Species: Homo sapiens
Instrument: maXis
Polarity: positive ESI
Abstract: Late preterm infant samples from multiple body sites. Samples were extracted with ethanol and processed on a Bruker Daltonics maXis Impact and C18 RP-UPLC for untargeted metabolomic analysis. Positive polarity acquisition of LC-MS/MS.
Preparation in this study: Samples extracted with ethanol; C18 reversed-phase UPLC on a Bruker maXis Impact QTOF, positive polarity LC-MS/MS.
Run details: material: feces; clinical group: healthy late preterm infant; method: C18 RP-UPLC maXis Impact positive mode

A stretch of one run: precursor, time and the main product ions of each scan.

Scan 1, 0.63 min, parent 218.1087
215.024 (999)
197.010 (600)
218.109 (501)
105.034 (444)
179.006 (239)
160.992 (194)
95.040 (180)
151.026 (168)
86.096 (151)
81.069 (140)

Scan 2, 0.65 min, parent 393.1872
258.134 (999)
164.107 (571)
180.102 (490)
279.135 (371)
198.111 (239)
339.157 (203)
158.081 (157)
108.045 (145)
162.090 (145)
311.161 (142)
173.104 (125)
222.112 (120)
138.055 (116)
198.079 (115)
259.137 (113)
126.092 (106)
240.121 (106)
152.072 (99)
114.092 (98)
180.066 (90)
115.040 (82)
251.138 (80)
341.175 (80)
152.108 (78)
357.169 (77)
111.043 (76)
127.039 (75)
216.121 (75)
359.182 (70)
297.146 (63)
123.083 (62)
156.065 (62)
132.101 (60)
142.086 (59)
200.088 (59)
140.070 (55)

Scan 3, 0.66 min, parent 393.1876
164.106 (999)
258.135 (964)
180.102 (561)
279.136 (384)
311.160 (298)
108.045 (237)
173.106 (217)
339.155 (200)
162.091 (199)
259.138 (181)
165.108 (157)
158.081 (154)
198.113 (143)
267.138 (135)
152.071 (133)
222.111 (133)
251.140 (124)
375.181 (122)
136.076 (110)
114.090 (109)
138.055 (107)
357.163 (106)
258.100 (102)
297.145 (102)
200.092 (100)
198.076 (99)
240.120 (91)
295.167 (86)
156.068 (85)
132.102 (84)
127.038 (83)
189.123 (82)
84.083 (73)
180.067 (63)
216.123 (62)
341.172 (59)

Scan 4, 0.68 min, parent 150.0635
105.035 (999)
95.050 (281)
77.039 (201)
106.038 (93)

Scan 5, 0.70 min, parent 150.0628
105.035 (999)
95.050 (392)
77.040 (189)
106.038 (81)

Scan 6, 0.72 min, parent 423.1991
178.124 (999)
272.150 (967)
194.117 (520)
369.165 (327)
309.146 (321)
160.061 (297)
254.140 (272)
387.174 (267)
180.991 (242)
176.107 (206)
273.150 (182)
212.130 (168)
125.047 (123)
86.099 (120)
135.070 (115)
339.158 (110)
214.070 (107)
297.150 (107)
321.144 (105)
327.155 (105)
281.154 (104)
179.128 (101)
128.108 (99)
138.056 (95)
405.184 (93)
120.044 (91)
122.061 (90)
152.994 (89)
194.065 (89)
195.118 (89)
210.115 (89)
209.072 (88)
211.065 (88)
233.077 (88)
243.134 (86)
203.117 (85)

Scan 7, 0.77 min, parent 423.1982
272.149 (999)
178.123 (823)
194.118 (441)
160.061 (305)
369.166 (243)
309.146 (241)
387.180 (181)
254.139 (174)
194.065 (165)
135.069 (156)
86.097 (146)
273.154 (128)
180.990 (117)
281.151 (108)
274.091 (107)
212.128 (94)
164.071 (90)
236.129 (85)
195.123 (83)
230.137 (80)
176.108 (79)
179.126 (78)
152.996 (78)
132.102 (77)
196.061 (74)
125.048 (72)
405.186 (70)
140.107 (69)
214.071 (67)
290.105 (66)
115.040 (63)
219.132 (62)
156.067 (61)
104.053 (61)
321.146 (60)
122.060 (59)

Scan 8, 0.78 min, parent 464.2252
178.123 (999)
272.150 (547)
201.087 (400)
410.191 (297)
194.118 (226)
221.129 (226)
184.061 (219)
230.137 (207)
179.126 (195)
236.129 (185)
176.110 (175)
130.050 (157)
350.168 (132)
147.077 (130)
411.195 (103)
126.056 (78)
248.154 (73)
260.160 (68)
351.177 (67)
305.150 (66)
105.071 (65)
244.142 (63)
164.106 (62)
322.174 (62)
225.113 (60)
202.087 (60)
222.133 (58)
122.062 (56)
333.151 (56)
290.166 (56)
187.110 (55)
429.190 (55)
115.039 (54)
193.134 (53)
212.129 (52)
135.067 (51)

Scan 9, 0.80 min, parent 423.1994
272.149 (999)
178.123 (816)
160.062 (480)
194.119 (326)
309.147 (250)
369.165 (228)
387.175 (204)
194.063 (185)
86.097 (167)
236.129 (154)
273.153 (151)
254.139 (131)
135.069 (124)
212.128 (116)
128.107 (110)
290.109 (98)
127.040 (94)
274.092 (94)
214.072 (90)
281.151 (81)
156.066 (76)
195.120 (76)
230.137 (73)
176.110 (73)
180.990 (71)
196.063 (70)
405.188 (70)
219.133 (69)
179.128 (67)
388.174 (67)
203.113 (63)
152.995 (60)
142.049 (59)
327.155 (58)
122.060 (56)
111.047 (54)

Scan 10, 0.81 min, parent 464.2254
178.123 (999)
272.150 (454)
201.088 (360)
410.193 (278)
130.049 (187)
194.120 (183)
230.139 (182)
350.170 (138)
184.060 (137)
221.128 (113)
135.068 (108)
179.128 (100)
212.129 (100)
244.142 (96)
333.147 (96)
411.197 (95)
426.224 (88)
236.130 (79)
84.044 (76)
147.076 (71)
273.157 (70)
176.108 (69)
254.143 (63)
305.152 (63)
248.150 (62)
297.112 (62)
393.170 (60)
86.098 (55)
339.157 (55)
149.063 (55)
261.110 (55)
261.164 (52)
378.205 (50)
120.046 (49)
221.029 (49)
280.081 (45)

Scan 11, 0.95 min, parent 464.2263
178.123 (999)
230.139 (971)
201.087 (430)
272.150 (382)
212.130 (267)
426.226 (260)
410.194 (213)
194.117 (206)
350.177 (201)
248.149 (189)
231.143 (178)
130.051 (174)
378.204 (169)
184.063 (143)
221.129 (143)
86.097 (139)
236.132 (136)
188.069 (120)
187.109 (114)
179.123 (98)
309.180 (96)
244.146 (95)
444.234 (92)
176.108 (88)
428.205 (88)
254.141 (81)
273.154 (74)
313.143 (73)
408.218 (73)
333.149 (71)
411.198 (68)
135.070 (66)
147.075 (66)
427.227 (64)
202.091 (62)
205.095 (60)

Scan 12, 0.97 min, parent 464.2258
178.123 (999)
230.140 (889)
272.150 (428)
201.088 (420)
410.195 (335)
378.205 (276)
187.109 (235)
212.129 (214)
426.226 (201)
194.118 (178)
350.175 (176)
221.126 (160)
130.051 (158)
147.076 (142)
248.149 (126)
254.141 (122)
273.150 (113)
135.068 (110)
188.071 (107)
231.144 (107)
176.111 (105)
184.060 (105)
86.097 (102)
153.054 (102)
164.110 (92)
101.071 (91)
411.194 (88)
313.149 (87)
408.218 (79)
202.091 (78)
303.111 (78)
149.060 (70)
179.127 (68)
217.078 (67)
333.150 (67)
244.140 (67)

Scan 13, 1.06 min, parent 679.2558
365.137 (999)
337.106 (578)
366.140 (258)
338.112 (114)

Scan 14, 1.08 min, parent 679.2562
365.138 (999)
337.107 (429)
366.143 (199)
338.109 (98)

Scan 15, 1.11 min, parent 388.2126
230.140 (999)
355.189 (250)
212.129 (219)
307.165 (209)
233.079 (152)
373.198 (116)
372.214 (94)
164.109 (94)
248.152 (82)
194.119 (79)
231.144 (73)
242.103 (64)
337.174 (62)
226.109 (56)
229.155 (51)
116.070 (48)

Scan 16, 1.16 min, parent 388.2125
230.140 (999)
355.186 (319)
307.167 (273)
233.079 (231)
212.129 (123)
164.107 (108)
116.071 (90)
248.151 (76)
128.107 (67)
373.196 (64)
372.214 (61)
337.181 (58)
194.118 (54)
229.155 (48)
215.027 (44)
170.119 (43)

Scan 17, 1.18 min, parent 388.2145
230.139 (999)
307.168 (234)
355.188 (214)
212.129 (170)
233.079 (130)
164.109 (111)
231.143 (102)
373.200 (89)
116.070 (79)
229.155 (55)

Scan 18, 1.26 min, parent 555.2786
309.183 (999)
357.204 (267)
339.193 (252)
182.119 (218)
375.216 (201)
310.186 (186)
216.125 (153)
150.092 (152)
231.172 (150)
340.197 (97)
337.109 (79)
307.171 (66)
210.115 (63)
276.146 (60)
230.147 (55)
247.049 (50)
537.270 (49)
311.190 (42)
164.108 (41)

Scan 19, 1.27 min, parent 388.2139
230.140 (999)
307.167 (279)
355.189 (235)
212.129 (150)
248.149 (91)
242.105 (75)
164.108 (73)
233.082 (59)
373.199 (58)
231.147 (53)
116.071 (51)
194.119 (50)
86.098 (48)
128.106 (43)

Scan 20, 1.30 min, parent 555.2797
309.183 (999)
339.194 (321)
357.204 (269)
182.118 (253)
375.215 (223)
231.171 (206)
310.187 (198)
150.092 (193)
216.123 (126)
519.254 (111)
337.106 (73)
159.091 (63)
307.170 (62)
340.198 (60)
537.272 (58)
145.052 (52)
358.208 (51)
210.115 (48)
355.185 (44)
198.110 (43)
230.141 (41)
72.083 (40)

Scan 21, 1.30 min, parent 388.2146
230.140 (999)
307.167 (244)
355.191 (220)
212.130 (147)
164.109 (107)
116.071 (88)
373.199 (88)
248.149 (75)
194.120 (59)
229.156 (53)
231.146 (52)
216.124 (51)
233.079 (50)

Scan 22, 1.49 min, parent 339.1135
337.109 (999)
105.036 (327)
163.075 (178)
215.027 (76)
149.010 (70)
339.118 (48)

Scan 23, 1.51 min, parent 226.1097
126.057 (999)
105.034 (232)
149.062 (194)
226.111 (171)
127.059 (105)
113.966 (102)
111.032 (98)
95.050 (49)

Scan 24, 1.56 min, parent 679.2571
365.139 (999)
337.107 (538)
366.143 (228)
338.111 (92)

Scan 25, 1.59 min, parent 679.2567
365.139 (999)
337.108 (527)
366.143 (188)
338.111 (132)

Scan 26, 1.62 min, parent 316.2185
149.061 (999)
105.034 (392)
216.125 (136)
150.064 (103)
159.066 (69)
86.098 (55)

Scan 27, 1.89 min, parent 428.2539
183.114 (999)
155.119 (729)
169.135 (460)
181.098 (446)
125.109 (354)
153.104 (347)
265.147 (338)
247.133 (139)
184.118 (135)
187.115 (132)
203.109 (123)
343.168 (122)
127.125 (116)
159.083 (115)
149.060 (113)
86.099 (110)
133.063 (101)
159.118 (98)
156.121 (90)
182.099 (79)
215.025 (78)
120.082 (76)
175.078 (71)
105.034 (66)
175.113 (65)
266.151 (63)
197.128 (60)
233.082 (60)
198.094 (58)
229.124 (57)
248.141 (57)
296.194 (57)
137.098 (55)
143.122 (55)
147.079 (55)
145.107 (51)

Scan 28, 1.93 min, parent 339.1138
337.107 (999)
105.034 (270)
163.075 (205)
217.040 (66)
339.112 (59)
197.015 (43)

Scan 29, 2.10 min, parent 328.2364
149.061 (999)
105.034 (315)
133.088 (109)
235.049 (54)
89.062 (51)
215.024 (51)
177.112 (41)

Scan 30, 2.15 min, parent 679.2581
365.140 (999)
337.108 (613)
366.144 (219)
338.112 (159)

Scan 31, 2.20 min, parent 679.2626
365.141 (999)
337.109 (460)
366.145 (226)
338.114 (122)
367.150 (45)

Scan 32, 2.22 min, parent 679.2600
365.141 (999)
337.109 (567)
366.144 (252)
338.112 (119)
367.145 (42)

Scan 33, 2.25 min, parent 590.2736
173.094 (999)
364.154 (720)
354.168 (608)
273.112 (579)
336.160 (544)
337.143 (278)
255.100 (277)
237.090 (270)
382.167 (262)
265.088 (223)
186.128 (208)
355.172 (195)
337.111 (190)
177.068 (165)
372.179 (159)
276.138 (156)
536.247 (146)
390.186 (143)
274.111 (140)
259.109 (135)
304.132 (134)
400.174 (117)
313.147 (114)
205.063 (112)
291.123 (96)
186.078 (94)
537.251 (91)
418.188 (86)
282.147 (84)
365.164 (79)
256.087 (79)
195.081 (78)
326.169 (75)
383.163 (75)
174.097 (74)
283.096 (73)

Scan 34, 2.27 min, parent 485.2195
258.137 (999)
164.109 (798)
371.165 (310)
431.183 (272)
180.104 (247)
165.112 (174)
164.050 (172)
213.127 (170)
372.170 (151)
182.083 (150)
343.165 (138)
259.140 (131)
162.091 (127)
222.116 (121)
240.127 (113)
449.198 (103)
108.045 (92)
198.115 (91)
350.125 (91)
467.209 (91)
432.191 (83)
102.093 (77)
114.093 (73)
265.130 (70)
116.074 (68)
207.119 (66)
138.054 (64)
107.051 (61)
285.070 (60)
81.034 (54)
267.137 (54)
165.055 (52)
281.150 (51)
136.076 (47)
115.039 (46)
143.119 (46)

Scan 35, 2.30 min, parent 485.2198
258.137 (999)
164.108 (665)
371.167 (351)
180.105 (294)
431.187 (243)
259.140 (144)
240.127 (142)
198.115 (140)
449.194 (137)
182.085 (129)
164.049 (121)
343.169 (118)
222.115 (107)
372.168 (107)
165.112 (101)
467.209 (99)
207.116 (88)
108.047 (82)
136.078 (78)
165.057 (75)
432.193 (68)
359.167 (62)
350.125 (59)
138.058 (59)
290.103 (55)
216.125 (54)
213.124 (52)
181.105 (47)
115.038 (44)
162.093 (44)
281.150 (42)
389.177 (42)
251.129 (41)

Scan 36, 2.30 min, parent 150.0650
105.035 (999)
95.050 (266)
77.041 (206)
106.040 (82)

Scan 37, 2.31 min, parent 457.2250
373.181 (999)
280.120 (535)
136.078 (453)
421.201 (450)
374.184 (255)
214.088 (246)
251.128 (213)
403.191 (194)
235.144 (143)
188.089 (142)
138.054 (140)
121.067 (132)
262.111 (126)
156.065 (123)
218.083 (122)
422.208 (112)
210.118 (112)
187.077 (109)
130.087 (108)
212.133 (99)
149.062 (97)
327.171 (95)
283.174 (91)
107.050 (83)
297.147 (83)
241.142 (81)
261.113 (79)
144.067 (79)
245.188 (69)
178.087 (69)
148.078 (65)
233.078 (65)
258.136 (65)
295.169 (64)
96.045 (62)
105.035 (62)

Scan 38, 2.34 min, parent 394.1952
122.062 (999)
279.137 (525)
138.056 (422)
233.131 (271)
132.105 (259)
86.098 (211)
143.119 (140)
339.158 (139)
123.064 (134)
117.044 (112)
251.143 (111)
156.068 (106)
216.089 (99)
267.140 (96)
209.081 (90)
240.127 (86)
99.032 (78)
357.171 (78)
252.143 (75)
127.040 (74)
280.141 (74)
95.051 (74)
120.047 (68)
297.149 (66)
173.108 (63)
174.080 (62)
166.052 (59)
165.072 (57)
340.163 (55)
180.068 (53)
133.106 (50)
293.155 (49)
97.029 (49)
164.061 (47)
221.130 (47)
177.067 (46)

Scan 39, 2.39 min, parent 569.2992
323.201 (999)
196.135 (245)
371.224 (219)
324.204 (191)
389.235 (161)
353.212 (159)
245.189 (131)
533.278 (120)
164.109 (101)
230.143 (93)
372.226 (69)
210.116 (54)
212.130 (50)
337.105 (44)
335.199 (43)
277.195 (41)

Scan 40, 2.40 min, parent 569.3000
323.201 (999)
196.136 (308)
371.224 (237)
324.204 (184)
353.212 (159)
389.234 (158)
245.189 (153)
533.278 (98)
230.142 (87)
164.108 (86)
277.197 (83)
372.227 (57)
212.132 (55)
210.116 (54)
335.202 (45)
551.292 (43)
354.217 (42)
186.115 (42)
